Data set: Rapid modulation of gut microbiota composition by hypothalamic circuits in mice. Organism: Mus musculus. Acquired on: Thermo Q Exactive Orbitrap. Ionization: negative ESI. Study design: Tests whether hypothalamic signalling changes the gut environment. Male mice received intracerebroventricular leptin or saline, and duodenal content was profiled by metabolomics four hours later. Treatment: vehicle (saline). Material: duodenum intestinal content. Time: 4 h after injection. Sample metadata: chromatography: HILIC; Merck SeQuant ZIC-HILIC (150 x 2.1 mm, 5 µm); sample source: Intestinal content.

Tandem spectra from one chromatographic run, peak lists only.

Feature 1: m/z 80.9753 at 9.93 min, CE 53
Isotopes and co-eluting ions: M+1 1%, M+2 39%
x = { 52.981, 71.275 };
y = { 99, 100 };

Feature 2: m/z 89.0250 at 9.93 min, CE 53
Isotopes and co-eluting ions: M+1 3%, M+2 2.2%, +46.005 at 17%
x = { 52.766, 55.749, 71.014, 84.550, 87.009, 89.025 };
y = { 1, 1, 4, 1, 2, 100 };

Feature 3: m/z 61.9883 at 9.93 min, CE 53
x = { 61.988 };
y = { 100 };

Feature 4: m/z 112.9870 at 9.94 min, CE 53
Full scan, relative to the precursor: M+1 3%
x = { 68.996, 112.987 };
y = { 100, 5 };

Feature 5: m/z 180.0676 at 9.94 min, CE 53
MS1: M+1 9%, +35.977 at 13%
x = { 76.422, 83.477, 91.992, 120.055, 125.440, 164.044 };
y = { 30, 37, 56, 54, 45, 100 };

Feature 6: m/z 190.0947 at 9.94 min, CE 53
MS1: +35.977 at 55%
x = { 67.927, 127.079, 128.826, 139.894, 157.104, 172.072, 190.095 };
y = { 52, 98, 60, 65, 76, 95, 100 };

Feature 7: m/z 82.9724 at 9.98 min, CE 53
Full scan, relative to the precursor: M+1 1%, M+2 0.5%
x = { 53.924, 66.959 };
y = { 51, 100 };

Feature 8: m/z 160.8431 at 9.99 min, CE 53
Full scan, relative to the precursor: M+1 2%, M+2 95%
x = { 79.014, 81.887, 91.993, 160.844 };
y = { 2, 2, 3, 100 };

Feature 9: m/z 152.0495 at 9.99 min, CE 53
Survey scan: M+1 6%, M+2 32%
x = { 52.079, 60.076, 71.910, 91.991, 124.954, 148.852 };
y = { 55, 60, 59, 100, 56, 74 };

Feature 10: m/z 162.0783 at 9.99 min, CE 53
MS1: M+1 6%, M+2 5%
x = { 63.096, 72.993, 91.993 };
y = { 88, 87, 100 };

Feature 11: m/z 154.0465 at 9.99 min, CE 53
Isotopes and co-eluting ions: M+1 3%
x = { 55.913, 73.916, 91.993, 94.951, 102.057 };
y = { 55, 65, 100, 77, 73 };

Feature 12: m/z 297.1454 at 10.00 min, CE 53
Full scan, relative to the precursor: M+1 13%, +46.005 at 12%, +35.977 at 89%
x = { 68.996, 79.958, 90.874, 91.993, 93.036, 96.961, 119.052, 120.909, 163.041, 180.068 };
y = { 100, 54, 38, 99, 33, 62, 40, 42, 34, 71 };

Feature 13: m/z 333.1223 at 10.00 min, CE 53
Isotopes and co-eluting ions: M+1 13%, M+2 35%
x = { 91.991, 129.016, 181.110, 267.783 };
y = { 100, 36, 32, 34 };

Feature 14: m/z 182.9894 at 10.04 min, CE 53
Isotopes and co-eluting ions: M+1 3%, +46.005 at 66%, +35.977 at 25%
x = { 68.996, 112.987 };
y = { 100, 25 };

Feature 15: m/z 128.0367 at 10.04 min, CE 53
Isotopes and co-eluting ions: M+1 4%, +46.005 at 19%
x = { 50.526, 67.668, 71.503, 91.992, 128.037 };
y = { 3, 3, 3, 5, 100 };

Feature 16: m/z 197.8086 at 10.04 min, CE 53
x = { 91.990, 160.843, 162.840, 197.809 };
y = { 4, 38, 100, 39 };

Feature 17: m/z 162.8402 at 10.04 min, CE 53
x = { 50.866, 52.065, 55.612, 57.102, 90.759, 117.001, 150.392, 162.840 };
y = { 4, 5, 5, 5, 5, 6, 5, 100 };

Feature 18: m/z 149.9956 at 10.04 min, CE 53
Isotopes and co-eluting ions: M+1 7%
x = { 68.348, 82.648, 85.660, 88.474, 96.061, 96.422, 109.481, 116.426, 121.182, 149.996 };
y = { 32, 35, 34, 32, 31, 42, 37, 36, 34, 100 };

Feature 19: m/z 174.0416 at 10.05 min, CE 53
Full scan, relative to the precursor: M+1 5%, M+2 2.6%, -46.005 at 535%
x = { 69.973, 76.956, 86.025, 91.988, 91.993, 114.021, 145.926, 174.042 };
y = { 12, 11, 57, 18, 24, 100, 15, 28 };

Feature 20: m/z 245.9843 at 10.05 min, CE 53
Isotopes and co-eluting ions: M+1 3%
x = { 61.988 };
y = { 100 };

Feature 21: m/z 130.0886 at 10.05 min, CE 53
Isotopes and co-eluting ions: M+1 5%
x = { 59.518, 61.418, 64.123, 70.518, 73.734, 75.642, 91.990, 119.058, 130.089 };
y = { 28, 31, 28, 26, 30, 29, 41, 29, 100 };

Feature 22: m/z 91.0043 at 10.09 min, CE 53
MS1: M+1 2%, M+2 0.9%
x = { 50.173, 54.360, 55.041, 69.128, 76.751 };
y = { 75, 93, 70, 82, 100 };

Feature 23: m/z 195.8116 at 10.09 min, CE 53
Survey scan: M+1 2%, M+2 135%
x = { 160.844, 195.812 };
y = { 100, 24 };

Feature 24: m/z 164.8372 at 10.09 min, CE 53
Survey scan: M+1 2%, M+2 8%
x = { 82.070, 91.991, 158.050, 164.838 };
y = { 6, 11, 6, 100 };

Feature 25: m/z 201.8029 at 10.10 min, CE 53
x = { 54.999, 91.992, 164.837, 201.804 };
y = { 44, 60, 100, 62 };

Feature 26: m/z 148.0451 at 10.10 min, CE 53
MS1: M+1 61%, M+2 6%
x = { 53.946, 66.905, 91.993, 104.141, 107.903 };
y = { 71, 96, 100, 77, 84 };

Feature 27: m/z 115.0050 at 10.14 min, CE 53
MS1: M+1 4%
x = { 53.923, 71.014, 79.016, 91.992 };
y = { 16, 100, 21, 42 };

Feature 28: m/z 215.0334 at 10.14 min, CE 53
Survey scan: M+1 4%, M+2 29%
x = { 56.941, 60.031, 79.958, 80.966, 91.991, 105.126, 136.993 };
y = { 12, 10, 100, 53, 19, 11, 19 };

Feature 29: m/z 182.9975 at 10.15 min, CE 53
x = { 68.996, 112.987 };
y = { 100, 23 };

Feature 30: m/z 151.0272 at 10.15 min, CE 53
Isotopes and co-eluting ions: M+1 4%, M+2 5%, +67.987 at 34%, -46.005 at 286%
x = { 59.014, 63.966, 77.991, 83.009, 91.991, 108.022, 151.028 };
y = { 21, 19, 21, 20, 28, 54, 100 };

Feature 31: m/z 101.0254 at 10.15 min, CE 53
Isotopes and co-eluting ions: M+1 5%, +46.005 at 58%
x = { 55.008, 57.035, 91.992, 101.026 };
y = { 47, 50, 70, 100 };

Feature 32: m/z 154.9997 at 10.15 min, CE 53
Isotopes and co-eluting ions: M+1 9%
x = { 55.019, 57.946, 89.937, 91.994, 99.118, 102.850, 155.000 };
y = { 80, 58, 76, 88, 64, 74, 100 };

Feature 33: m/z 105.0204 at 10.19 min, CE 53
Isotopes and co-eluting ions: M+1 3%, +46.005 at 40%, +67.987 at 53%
x = { 59.014, 72.993, 75.009, 91.991, 105.021 };
y = { 29, 44, 31, 6, 100 };

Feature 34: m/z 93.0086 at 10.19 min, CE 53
x = { 51.528, 60.491, 66.054, 69.798, 93.010 };
y = { 65, 80, 84, 79, 100 };

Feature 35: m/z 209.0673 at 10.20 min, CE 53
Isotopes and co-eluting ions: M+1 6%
x = { 52.915, 91.989, 91.995, 121.834, 143.000 };
y = { 47, 100, 57, 72, 79 };

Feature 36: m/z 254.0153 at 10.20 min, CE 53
x = { 61.988, 79.958, 91.992, 251.268 };
y = { 100, 13, 6, 4 };

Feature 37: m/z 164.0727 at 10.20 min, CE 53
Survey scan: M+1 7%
x = { 78.988, 91.989, 123.002, 144.081, 147.046 };
y = { 51, 100, 49, 44, 87 };

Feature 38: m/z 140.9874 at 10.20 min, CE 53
x = { 61.435, 67.394, 69.590, 83.012, 90.970, 91.795, 99.207, 104.879 };
y = { 88, 100, 74, 83, 74, 75, 77, 75 };

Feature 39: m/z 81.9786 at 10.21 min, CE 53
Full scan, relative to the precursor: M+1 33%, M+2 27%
x = { 53.516, 57.820, 57.850 };
y = { 97, 100, 100 };

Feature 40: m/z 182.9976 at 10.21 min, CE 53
x = { 51.904, 53.948, 68.996, 82.962, 91.991, 96.092, 100.020, 101.026, 148.093 };
y = { 30, 29, 61, 71, 65, 37, 41, 100, 44 };

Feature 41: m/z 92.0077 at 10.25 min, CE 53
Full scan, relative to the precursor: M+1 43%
x = { 53.846, 68.761, 80.557 };
y = { 75, 92, 100 };

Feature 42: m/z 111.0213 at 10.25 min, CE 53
x = { 73.962, 78.978, 79.082, 111.021 };
y = { 10, 11, 9, 100 };

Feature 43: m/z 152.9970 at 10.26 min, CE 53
x = { 78.959, 152.997 };
y = { 100, 19 };

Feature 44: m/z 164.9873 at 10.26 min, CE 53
x = { 91.990, 101.026, 131.025, 142.823 };
y = { 23, 100, 16, 19 };

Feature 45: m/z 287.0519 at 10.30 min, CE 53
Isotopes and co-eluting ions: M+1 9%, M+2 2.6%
x = { 62.788, 74.686, 75.408, 91.995, 108.744, 111.021, 113.281, 162.500, 182.193, 183.301 };
y = { 10, 12, 10, 12, 11, 100, 10, 12, 11, 12 };

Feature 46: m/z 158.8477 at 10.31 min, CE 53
x = { 63.940, 91.990, 141.148, 158.849 };
y = { 21, 39, 22, 100 };

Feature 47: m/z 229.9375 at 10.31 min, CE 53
x = { 68.996, 69.999, 91.991, 97.933, 108.869, 112.988 };
y = { 100, 23, 30, 43, 15, 22 };

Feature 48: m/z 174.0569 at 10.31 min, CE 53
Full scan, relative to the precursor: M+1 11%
x = { 50.577, 52.094, 57.207, 87.338, 96.092, 97.561, 118.216, 122.570, 131.039, 144.047 };
y = { 56, 50, 56, 63, 58, 54, 55, 57, 65, 100 };

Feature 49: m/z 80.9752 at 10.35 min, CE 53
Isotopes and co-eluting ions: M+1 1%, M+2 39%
x = { 55.776, 58.333 };
y = { 98, 100 };

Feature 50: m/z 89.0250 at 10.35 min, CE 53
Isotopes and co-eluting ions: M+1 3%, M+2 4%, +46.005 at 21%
x = { 71.014, 81.964, 87.010, 89.025 };
y = { 3, 1, 2, 100 };

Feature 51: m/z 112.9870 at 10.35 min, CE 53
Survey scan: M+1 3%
x = { 68.996 };
y = { 100 };

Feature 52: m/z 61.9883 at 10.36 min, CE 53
x = { 61.988 };
y = { 100 };

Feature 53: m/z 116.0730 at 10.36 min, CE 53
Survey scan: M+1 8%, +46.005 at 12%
x = { 51.411, 63.878, 76.699, 78.266, 79.801, 87.783, 91.385, 91.993, 116.073 };
y = { 14, 12, 14, 13, 14, 16, 17, 25, 100 };

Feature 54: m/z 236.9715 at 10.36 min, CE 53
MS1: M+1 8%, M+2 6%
x = { 51.208, 59.478, 79.372, 84.772, 110.644, 112.990, 113.546, 160.385, 194.488, 222.606 };
y = { 79, 79, 76, 87, 92, 83, 99, 97, 100, 97 };

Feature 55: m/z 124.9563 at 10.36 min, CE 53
x = { 50.974, 78.960, 91.992, 96.961 };
y = { 16, 49, 42, 100 };

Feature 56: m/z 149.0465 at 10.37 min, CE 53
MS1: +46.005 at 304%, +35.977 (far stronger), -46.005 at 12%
x = { 52.117, 59.014, 69.429, 86.725, 91.990, 95.679, 99.428 };
y = { 34, 100, 34, 33, 55, 35, 38 };

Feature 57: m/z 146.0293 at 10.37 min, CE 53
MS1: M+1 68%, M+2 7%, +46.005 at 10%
x = { 57.702, 82.836, 91.992, 131.446 };
y = { 92, 88, 100, 99 };

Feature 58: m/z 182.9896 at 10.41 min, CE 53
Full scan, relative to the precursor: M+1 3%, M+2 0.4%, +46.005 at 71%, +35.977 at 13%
x = { 68.996, 112.987 };
y = { 100, 26 };

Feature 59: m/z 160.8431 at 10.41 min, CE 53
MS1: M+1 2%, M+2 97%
x = { 71.014, 89.036, 91.990, 160.843 };
y = { 2, 1, 2, 100 };

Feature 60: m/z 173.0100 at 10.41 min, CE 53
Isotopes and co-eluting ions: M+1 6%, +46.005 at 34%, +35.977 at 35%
x = { 71.014, 91.989, 91.994, 95.998, 112.990, 129.105, 135.083, 154.949 };
y = { 42, 42, 49, 32, 46, 58, 34, 100 };

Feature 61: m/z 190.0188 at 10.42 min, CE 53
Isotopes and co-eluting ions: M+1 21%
x = { 61.988, 91.990, 91.994, 143.867, 161.877 };
y = { 100, 29, 23, 33, 22 };

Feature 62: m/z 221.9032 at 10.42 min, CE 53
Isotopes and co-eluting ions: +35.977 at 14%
x = { 61.936, 91.992, 99.927, 118.901, 174.918, 189.896, 202.887 };
y = { 31, 100, 65, 87, 39, 36, 43 };

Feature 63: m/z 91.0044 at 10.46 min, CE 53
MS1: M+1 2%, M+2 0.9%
x = { 53.306, 54.095, 56.034, 64.920, 88.242 };
y = { 81, 73, 66, 86, 100 };

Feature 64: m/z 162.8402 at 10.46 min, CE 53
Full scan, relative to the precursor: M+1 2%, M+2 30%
x = { 52.487, 66.255, 91.992, 92.843, 94.680, 96.550, 97.630, 118.247, 127.062, 162.841 };
y = { 8, 12, 26, 11, 9, 10, 11, 11, 10, 100 };

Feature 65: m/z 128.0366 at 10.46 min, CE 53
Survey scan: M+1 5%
x = { 60.288, 68.382, 76.560, 82.030, 86.514, 104.834, 107.561, 128.037 };
y = { 2, 2, 3, 2, 3, 3, 3, 100 };

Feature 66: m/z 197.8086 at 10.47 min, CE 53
x = { 54.946, 91.992, 113.104, 140.890, 160.843, 162.841, 195.015, 197.809 };
y = { 16, 28, 16, 17, 24, 100, 18, 69 };

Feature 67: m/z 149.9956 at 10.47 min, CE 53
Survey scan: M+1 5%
x = { 65.433, 81.296, 91.587, 91.994, 98.229, 117.300, 149.996 };
y = { 81, 89, 90, 99, 84, 91, 100 };

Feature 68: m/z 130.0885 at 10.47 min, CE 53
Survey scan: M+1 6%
x = { 53.198, 60.997, 71.781, 89.460, 130.089 };
y = { 17, 18, 18, 18, 100 };

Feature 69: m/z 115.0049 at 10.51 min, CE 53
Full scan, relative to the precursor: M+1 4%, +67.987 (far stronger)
x = { 56.306, 68.960, 71.014, 91.990, 110.655 };
y = { 31, 34, 100, 36, 35 };

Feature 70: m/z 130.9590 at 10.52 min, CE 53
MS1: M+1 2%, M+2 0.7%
x = { 51.307, 57.300, 62.248, 68.665, 77.901, 87.969, 91.990, 101.148 };
y = { 66, 61, 77, 75, 80, 85, 100, 83 };

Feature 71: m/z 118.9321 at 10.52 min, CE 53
x = { 50.057, 57.969, 69.097, 86.066, 87.080, 91.989, 102.012, 103.983, 112.846, 116.126 };
y = { 79, 76, 77, 80, 100, 98, 78, 83, 82, 89 };

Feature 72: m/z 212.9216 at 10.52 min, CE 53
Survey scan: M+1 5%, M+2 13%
x = { 54.658, 68.124, 81.860, 91.989, 93.786, 110.364, 128.961, 147.202, 155.073, 163.572 };
y = { 46, 43, 41, 100, 43, 51, 88, 44, 49, 52 };

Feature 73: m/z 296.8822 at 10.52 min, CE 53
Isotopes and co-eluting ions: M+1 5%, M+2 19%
x = { 79.111, 91.991, 128.961, 188.816 };
y = { 62, 75, 100, 68 };

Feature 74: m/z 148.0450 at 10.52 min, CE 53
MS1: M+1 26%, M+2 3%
x = { 52.831, 62.204, 64.171, 91.991, 93.105, 99.027, 99.702, 106.615 };
y = { 54, 64, 66, 100, 68, 59, 61, 74 };

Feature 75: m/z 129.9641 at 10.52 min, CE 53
x = { 63.907, 65.005, 91.990 };
y = { 45, 46, 100 };

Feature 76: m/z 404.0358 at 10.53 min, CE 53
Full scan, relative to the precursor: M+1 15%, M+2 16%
x = { 91.993, 114.042, 128.037, 165.992, 197.034, 404.039 };
y = { 100, 29, 43, 35, 46, 84 };

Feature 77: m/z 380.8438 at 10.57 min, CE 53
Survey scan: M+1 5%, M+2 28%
x = { 65.675, 77.103, 91.992, 114.473, 128.961, 208.725, 213.677 };
y = { 23, 17, 47, 20, 100, 22, 21 };

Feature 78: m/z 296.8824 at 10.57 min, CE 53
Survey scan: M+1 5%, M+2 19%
x = { 91.989, 91.994, 128.961, 262.320, 275.827 };
y = { 100, 96, 91, 51, 55 };

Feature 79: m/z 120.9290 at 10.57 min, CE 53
x = { 51.440, 51.982, 54.453, 70.632, 71.324, 91.992, 94.201 };
y = { 30, 31, 35, 34, 36, 100, 36 };

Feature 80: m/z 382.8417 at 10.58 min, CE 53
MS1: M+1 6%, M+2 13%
x = { 56.661, 58.837, 60.952, 68.375, 84.633, 115.582, 128.961, 150.374, 249.284 };
y = { 71, 85, 80, 98, 100, 100, 100, 96, 91 };

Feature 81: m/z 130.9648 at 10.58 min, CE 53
x = { 55.862, 56.963, 63.216, 63.631, 65.332, 77.873, 124.055 };
y = { 72, 84, 75, 73, 82, 91, 100 };

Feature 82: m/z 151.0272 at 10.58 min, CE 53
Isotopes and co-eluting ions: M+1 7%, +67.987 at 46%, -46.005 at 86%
x = { 54.038, 65.999, 91.992, 108.022, 151.027 };
y = { 11, 16, 20, 59, 100 };

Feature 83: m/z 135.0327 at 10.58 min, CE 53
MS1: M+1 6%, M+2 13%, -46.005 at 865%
x = { 65.015, 66.010, 85.878, 89.025, 92.026, 127.898, 135.033 };
y = { 45, 14, 11, 24, 100, 11, 88 };

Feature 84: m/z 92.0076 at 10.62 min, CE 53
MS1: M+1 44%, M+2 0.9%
x = { 50.108, 50.828, 53.109, 55.210, 55.450 };
y = { 81, 100, 73, 86, 93 };

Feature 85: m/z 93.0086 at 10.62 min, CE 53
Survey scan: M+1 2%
x = { 51.191, 70.630, 73.976 };
y = { 100, 100, 91 };

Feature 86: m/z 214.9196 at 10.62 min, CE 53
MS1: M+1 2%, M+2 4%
x = { 91.991, 92.011, 104.864, 151.965, 197.880 };
y = { 100, 19, 21, 19, 29 };

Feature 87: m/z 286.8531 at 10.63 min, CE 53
x = { 53.021, 84.867, 91.989, 128.836, 223.123, 283.960 };
y = { 19, 22, 100, 26, 31, 31 };

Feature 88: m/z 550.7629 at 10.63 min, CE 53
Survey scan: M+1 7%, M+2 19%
x = { 52.690, 57.117, 81.470, 91.992, 128.961, 186.681, 274.047 };
y = { 38, 48, 49, 99, 100, 50, 50 };

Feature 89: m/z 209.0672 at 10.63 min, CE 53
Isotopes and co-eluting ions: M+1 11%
x = { 66.026, 76.100, 91.991, 142.102 };
y = { 54, 54, 100, 59 };

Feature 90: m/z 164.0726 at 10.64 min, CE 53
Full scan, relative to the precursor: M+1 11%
x = { 53.974, 55.083, 91.993, 147.046, 164.073 };
y = { 48, 54, 60, 79, 100 };

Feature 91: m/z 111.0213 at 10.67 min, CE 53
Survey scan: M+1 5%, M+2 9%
x = { 52.121, 53.116, 69.738, 85.440, 89.676, 91.990, 99.969, 111.022 };
y = { 12, 13, 14, 16, 15, 22, 20, 100 };

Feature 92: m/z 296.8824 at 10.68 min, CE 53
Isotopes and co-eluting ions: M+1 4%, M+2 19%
x = { 58.898, 91.988, 91.994, 176.078 };
y = { 24, 58, 100, 33 };

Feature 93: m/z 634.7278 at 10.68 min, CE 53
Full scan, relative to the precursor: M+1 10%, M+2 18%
x = { 50.909, 59.911, 91.991, 128.962, 254.883, 271.764, 300.030, 330.070 };
y = { 47, 50, 100, 74, 65, 66, 63, 63 };

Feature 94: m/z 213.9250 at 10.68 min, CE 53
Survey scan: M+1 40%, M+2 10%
x = { 81.906, 91.989, 91.994, 181.006, 186.120 };
y = { 55, 100, 74, 62, 73 };

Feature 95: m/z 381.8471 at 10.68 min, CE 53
x = { 53.298, 91.992, 100.355, 106.275, 192.383 };
y = { 45, 100, 56, 65, 59 };

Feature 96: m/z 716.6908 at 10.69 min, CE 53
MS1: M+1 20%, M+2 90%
x = { 83.074, 91.990, 128.961, 280.309, 338.907, 380.846, 389.026 };
y = { 43, 100, 82, 47, 43, 59, 47 };

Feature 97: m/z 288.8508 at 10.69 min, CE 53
x = { 91.990, 157.142, 162.033, 173.038, 226.101 };
y = { 100, 35, 38, 39, 37 };

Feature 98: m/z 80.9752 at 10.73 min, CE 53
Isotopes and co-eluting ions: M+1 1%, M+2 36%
x = { 51.595, 58.348 };
y = { 100, 82 };

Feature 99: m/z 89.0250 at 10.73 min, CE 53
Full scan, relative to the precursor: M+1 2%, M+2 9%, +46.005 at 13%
x = { 50.613, 53.082, 61.560, 65.706, 81.968, 89.025 };
y = { 2, 2, 2, 2, 2, 100 };

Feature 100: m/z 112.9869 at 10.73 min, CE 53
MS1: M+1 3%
x = { 68.996, 78.531, 84.192, 93.349 };
y = { 100, 4, 4, 4 };
